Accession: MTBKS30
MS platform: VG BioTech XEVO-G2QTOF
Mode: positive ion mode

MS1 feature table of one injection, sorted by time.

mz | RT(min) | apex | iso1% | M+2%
148.062 | 8.27 | 2.0e2 | - | -
648.222 | 8.27 | 2.1e2 | - | -
171.149 | 8.27 | 1.5e2 | - | -
140.997 | 8.27 | 1.3e2 | - | -
130.965 | 8.27 | 1.4e2 | - | -
163.041 | 8.28 | 4.3e2 | - | -
141.981 | 8.28 | 2.4e2 | - | -
297.243 | 8.29 | 2.6e2 | - | -
156.987 | 8.29 | 1.6e2 | - | -
223.987 | 8.29 | 1.5e2 | - | -
109.521 | 8.29 | 1.3e2 | - | -
450.111 | 8.29 | 1.2e2 | - | -
85.077 | 8.29 | 1.4e2 | - | -
163.037 | 8.30 | 5.5e2 | - | -
91.505 | 8.30 | 2.2e2 | - | -
140.993 | 8.30 | 1.6e2 | - | -
648.219 | 8.30 | 1.5e2 | - | -
114.019 | 8.30 | 1.2e2 | - | -
279.228 | 8.30 | 3.1e2 | - | -
102.034 | 8.30 | 2.0e2 | - | -
94.045 | 8.30 | 1.7e2 | - | -
295.229 | 8.31 | 2.1e2 | - | -
111.115 | 8.31 | 2.2e2 | - | -
130.049 | 8.31 | 1.8e2 | - | -
279.234 | 8.32 | 2.5e2 | - | -
199.170 | 8.33 | 3.5e2 | - | -
281.243 | 8.34 | 3.9e2 | - | -
158.961 | 8.34 | 3.9e2 | - | -
147.931 | 8.34 | 1.5e2 | - | -
101.070 | 8.35 | 1.3e2 | - | -
154.989 | 8.35 | 1.3e2 | - | -
140.996 | 8.35 | 1.5e2 | - | -
195.990 | 8.35 | 1.2e2 | - | -
509.187 | 8.35 | 1.2e2 | - | -
580.259 | 8.35 | 2.0e2 | - | -
182.965 | 8.35 | 1.2e2 | - | -
130.046 | 8.36 | 1.5e2 | - | -
185.153 | 8.36 | 1.5e2 | - | -
148.063 | 8.37 | 1.3e2 | - | -
111.118 | 8.37 | 1.6e2 | - | -
